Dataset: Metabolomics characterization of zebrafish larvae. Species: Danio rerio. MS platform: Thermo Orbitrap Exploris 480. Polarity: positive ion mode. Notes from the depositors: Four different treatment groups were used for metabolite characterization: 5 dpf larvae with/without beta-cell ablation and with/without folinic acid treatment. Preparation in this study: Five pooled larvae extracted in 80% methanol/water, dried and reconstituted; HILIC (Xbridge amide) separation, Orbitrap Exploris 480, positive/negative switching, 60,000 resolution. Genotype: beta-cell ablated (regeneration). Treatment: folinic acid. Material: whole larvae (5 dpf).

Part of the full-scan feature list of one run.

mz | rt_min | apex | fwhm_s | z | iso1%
152.057 | 2.59 | 2.8e5 | 14 | - | -
562.359 | 2.59 | 2.1e5 | 5 | 1 | 30
732.551 | 2.59 | 1.7e5 | 9 | 1 | 51
859.531 | 2.59 | 1.5e5 | 16 | - | -
889.563 | 2.59 | 1.5e5 | 7 | - | -
240.232 | 2.59 | 1.2e5 | 14 | - | -
325.249 | 2.59 | 1.1e5 | 4 | - | -
750.539 | 2.59 | 1.0e5 | 21 | - | -
478.161 | 2.59 | 9.9e4 | 7 | - | -
746.568 | 2.59 | 9.6e4 | 7 | - | -
563.608 | 2.59 | 8.7e4 | 3 | - | -
188.082 | 2.61 | 5.3e5 | 5 | 1 | 16
272.132 | 2.61 | 5.2e5 | 14 | 1 | 17
224.038 | 2.61 | 1.5e5 | 6 | - | -
583.255 | 2.63 | 8.9e5 | 5 | 1 | 38
876.558 | 2.63 | 5.5e5 | 10 | 1 | 52
566.336 | 2.63 | 5.4e5 | 5 | 1 | 32
158.117 | 2.63 | 4.9e5 | 12 | - | -
599.503 | 2.63 | 2.7e5 | 8 | 1 | 47
888.560 | 2.63 | 2.5e5 | 7 | - | -
581.240 | 2.63 | 2.4e5 | 5 | 1 | 48
355.070 | 2.63 | 2.2e5 | 11 | 1 | 30
343.205 | 2.63 | 2.0e5 | 7 | - | -
266.106 | 2.63 | 1.8e5 | 7 | - | -
446.095 | 2.63 | 1.7e5 | 5 | 1 | 25
611.504 | 2.63 | 1.2e5 | 7 | - | -
486.380 | 2.63 | 9.8e4 | 4 | - | -
248.245 | 2.63 | 9.7e4 | 12 | - | -
285.288 | 2.63 | 9.4e4 | 12 | - | -
346.259 | 2.63 | 8.9e4 | 3 | - | -
137.071 | 2.64 | 4.5e5 | 5 | - | -
720.556 | 2.64 | 1.2e5 | 4 | - | -
380.291 | 2.64 | 9.2e4 | 5 | - | -
130.904 | 2.64 | 8.9e4 | 20 | - | -
387.079 | 2.65 | 3.3e5 | 5 | - | -
243.207 | 2.65 | 1.4e5 | 4 | - | -
315.228 | 2.65 | 1.0e5 | 5 | - | -
346.332 | 2.66 | 2.6e5 | 14 | 1 | 24
295.212 | 2.66 | 1.1e5 | 5 | - | -
191.081 | 2.66 | 1.1e5 | 9 | - | -
270.206 | 2.66 | 1.0e5 | 5 | - | -
250.178 | 2.66 | 9.3e4 | 4 | - | -
336.253 | 2.66 | 9.2e4 | 5 | - | -
128.045 | 2.67 | 5.8e5 | 5 | - | -
82.053 | 2.67 | 3.9e5 | 113 | - | -
188.165 | 2.67 | 2.0e5 | 5 | - | -
282.253 | 2.67 | 2.0e5 | 12 | - | -
156.077 | 2.67 | 1.0e5 | 7 | - | -
229.180 | 2.67 | 9.1e4 | 5 | - | -
590.570 | 2.67 | 8.9e4 | 4 | - | -
211.169 | 2.68 | 3.6e5 | 5 | - | -
356.264 | 2.68 | 1.7e5 | 6 | - | -
241.191 | 2.68 | 1.6e5 | 6 | - | -
300.117 | 2.68 | 1.5e5 | 5 | - | -
144.138 | 2.68 | 1.2e5 | 4 | - | -
100.287 | 2.68 | 1.1e5 | 10 | - | -
203.008 | 2.68 | 9.8e4 | 3 | - | -
380.352 | 2.68 | 9.5e4 | 9 | - | -
760.513 | 2.68 | 9.0e4 | 9 | - | -
804.688 | 2.68 | 8.3e4 | 15 | - | -
279.170 | 2.69 | 7.1e5 | 6 | 1 | 17
270.279 | 2.69 | 6.9e5 | 7 | 1 | 14
230.102 | 2.69 | 6.3e5 | 5 | - | -
347.316 | 2.69 | 5.0e5 | 7 | 1 | 24
198.185 | 2.69 | 4.9e5 | 5 | 1 | 10
193.159 | 2.69 | 2.9e5 | 6 | - | -
878.575 | 2.69 | 2.7e5 | 9 | - | -
175.148 | 2.69 | 2.1e5 | 7 | - | -
92.950 | 2.69 | 1.9e5 | 5 | - | -
862.559 | 2.69 | 1.8e5 | 5 | 1 | 55
266.173 | 2.69 | 1.8e5 | 6 | - | -
450.270 | 2.69 | 1.8e5 | 4 | - | -
852.560 | 2.69 | 1.6e5 | 7 | 1 | 59
284.170 | 2.69 | 1.6e5 | 5 | - | -
551.551 | 2.69 | 1.5e5 | 7 | 1 | 42
391.342 | 2.69 | 1.5e5 | 10 | - | -
302.132 | 2.69 | 1.4e5 | 5 | - | -
497.424 | 2.69 | 1.3e5 | 7 | - | -
279.160 | 2.69 | 1.2e5 | 7 | - | -
589.567 | 2.69 | 1.2e5 | 9 | - | -
400.291 | 2.69 | 1.2e5 | 5 | - | -
240.144 | 2.69 | 1.0e5 | 5 | - | -
191.143 | 2.69 | 9.5e4 | 11 | - | -
223.118 | 2.69 | 8.4e4 | 3 | - | -
308.295 | 2.71 | 5.6e5 | 8 | 1 | 24
209.154 | 2.71 | 2.5e5 | 8 | - | -
386.117 | 2.71 | 1.8e5 | 5 | - | -
180.174 | 2.71 | 1.4e5 | 3 | - | -
601.519 | 2.71 | 1.3e5 | 8 | - | -
266.033 | 2.72 | 4.0e5 | 5 | - | -
388.227 | 2.72 | 2.0e5 | 9 | - | -
101.071 | 2.72 | 1.5e5 | 8 | - | -
338.163 | 2.72 | 1.1e5 | 4 | - | -
444.316 | 2.72 | 1.1e5 | 3 | - | -
344.073 | 2.72 | 9.6e4 | 3 | - | -
408.368 | 2.73 | 5.0e5 | 8 | 1 | 25
452.395 | 2.73 | 4.3e5 | 7 | 1 | 25
496.421 | 2.73 | 3.5e5 | 8 | - | -
540.447 | 2.73 | 2.9e5 | 7 | 1 | 32
319.140 | 2.73 | 2.6e5 | 5 | - | -
314.179 | 2.73 | 1.9e5 | 7 | - | -
584.474 | 2.73 | 1.8e5 | 10 | 1 | 52
301.212 | 2.73 | 1.8e5 | 4 | - | -
93.061 | 2.73 | 1.5e5 | 6 | - | -
303.290 | 2.73 | 1.4e5 | 7 | - | -
538.301 | 2.73 | 1.3e5 | 4 | - | -
293.186 | 2.73 | 1.2e5 | 5 | - | -
416.253 | 2.73 | 1.2e5 | 7 | - | -
538.244 | 2.73 | 1.1e5 | 5 | - | -
235.133 | 2.73 | 1.0e5 | 10 | - | -
328.197 | 2.73 | 9.0e4 | 4 | - | -
672.526 | 2.73 | 9.0e4 | 7 | - | -
262.165 | 2.73 | 8.9e4 | 12 | - | -
231.106 | 2.73 | 8.8e4 | 4 | - | -
221.092 | 2.73 | 8.5e4 | 10 | - | -
227.164 | 2.73 | 8.5e4 | 9 | - | -
329.189 | 2.74 | 7.3e5 | 7 | 1 | 25
651.535 | 2.74 | 5.8e5 | 12 | 1 | 44
144.982 | 2.74 | 5.8e5 | 17 | - | -
334.310 | 2.74 | 3.5e5 | 13 | 1 | 29
92.950 | 2.74 | 3.4e5 | 8 | - | -
146.980 | 2.74 | 3.1e5 | 17 | - | -
478.310 | 2.74 | 2.8e5 | 5 | 1 | 23
816.648 | 2.74 | 2.7e5 | 24 | 1 | 50
766.562 | 2.74 | 2.6e5 | 16 | 1 | 51
806.694 | 2.74 | 2.3e5 | 17 | - | -
285.199 | 2.74 | 1.8e5 | 6 | - | -
294.101 | 2.74 | 1.7e5 | 4 | - | -
210.185 | 2.74 | 1.6e5 | 7 | - | -
526.244 | 2.74 | 1.5e5 | 5 | - | -
614.643 | 2.74 | 1.5e5 | 14 | - | -
879.579 | 2.74 | 1.4e5 | 8 | - | -
575.504 | 2.74 | 1.3e5 | 8 | - | -
628.500 | 2.74 | 1.3e5 | 7 | 1 | 51
246.170 | 2.74 | 1.2e5 | 9 | - | -
327.231 | 2.74 | 1.1e5 | 5 | - | -
242.175 | 2.74 | 1.1e5 | 5 | - | -
442.327 | 2.74 | 1.1e5 | 3 | - | -
890.574 | 2.74 | 1.1e5 | 11 | - | -
353.187 | 2.74 | 1.1e5 | 5 | - | -
320.316 | 2.74 | 1.0e5 | 7 | - | -
613.640 | 2.74 | 1.0e5 | 12 | - | -
631.414 | 2.74 | 9.9e4 | 3 | - | -
824.541 | 2.74 | 9.8e4 | 16 | 1 | 50
193.143 | 2.75 | 5.5e5 | 5 | 1 | 8
229.191 | 2.75 | 2.7e5 | 4 | - | -
210.170 | 2.75 | 2.0e5 | 5 | - | -
503.207 | 2.75 | 1.9e5 | 5 | - | -
805.690 | 2.75 | 1.4e5 | 17 | - | -
796.511 | 2.75 | 1.3e5 | 3 | 1 | 45
313.075 | 2.75 | 1.2e5 | 9 | - | -
197.154 | 2.75 | 9.5e4 | 7 | - | -
259.154 | 2.76 | 3.4e5 | 4 | 1 | 20
188.082 | 2.76 | 3.0e5 | 4 | - | -
472.281 | 2.76 | 1.8e5 | 5 | - | -
850.519 | 2.76 | 1.5e5 | 6 | - | -
218.139 | 2.76 | 1.4e5 | 4 | - | -
201.112 | 2.76 | 1.2e5 | 8 | - | -
294.155 | 2.76 | 1.2e5 | 5 | - | -
186.113 | 2.76 | 1.1e5 | 4 | - | -
297.036 | 2.76 | 1.0e5 | 3 | - | -
237.170 | 2.76 | 9.7e4 | 6 | - | -
256.191 | 2.76 | 9.4e4 | 14 | - | -
269.086 | 2.77 | 6.1e5 | 3 | - | -
159.113 | 2.77 | 3.1e5 | 6 | - | -
174.149 | 2.77 | 3.0e5 | 4 | - | -
294.191 | 2.77 | 1.8e5 | 4 | - | -
215.128 | 2.77 | 1.6e5 | 5 | - | -
277.165 | 2.77 | 1.6e5 | 3 | - | -
468.213 | 2.77 | 1.5e5 | 6 | - | -
307.071 | 2.77 | 1.4e5 | 3 | - | -
532.312 | 2.77 | 8.7e4 | 3 | - | -
230.175 | 2.78 | 6.2e5 | 4 | 1 | 14
750.471 | 2.78 | 4.8e5 | 7 | 1 | 50
724.455 | 2.78 | 2.0e5 | 6 | 1 | 46
83.060 | 2.78 | 1.5e5 | 5 | - | -
219.113 | 2.78 | 1.4e5 | 7 | - | -
281.196 | 2.78 | 1.1e5 | 5 | - | -
556.254 | 2.78 | 1.0e5 | 7 | 1 | 43
99.055 | 2.78 | 8.9e4 | 9 | - | -
596.127 | 2.78 | 8.8e4 | 3 | - | -
722.439 | 2.80 | 1.4e5 | 5 | 1 | 46
342.249 | 2.80 | 1.4e5 | 6 | - | -
463.129 | 2.80 | 1.0e5 | 3 | - | -
348.126 | 2.80 | 8.4e4 | 5 | - | -
302.171 | 2.81 | 3.8e5 | 3 | - | -
820.476 | 2.81 | 3.0e5 | 4 | 1 | 43
247.111 | 2.81 | 2.4e5 | 3 | - | -
309.052 | 2.81 | 2.2e5 | 5 | - | -
366.203 | 2.81 | 2.2e5 | 5 | - | -
260.149 | 2.81 | 2.0e5 | 7 | - | -
285.222 | 2.81 | 1.9e5 | 6 | - | -
222.070 | 2.81 | 1.8e5 | 4 | - | -
245.059 | 2.81 | 1.7e5 | 3 | - | -
428.312 | 2.81 | 1.4e5 | 3 | - | -
851.524 | 2.81 | 1.1e5 | 5 | - | -
741.480 | 2.81 | 1.0e5 | 5 | 2 | 81
576.339 | 2.81 | 8.7e4 | 3 | - | -
876.538 | 2.82 | 5.0e5 | 6 | 1 | 53
108.056 | 2.82 | 2.8e5 | 6 | - | -
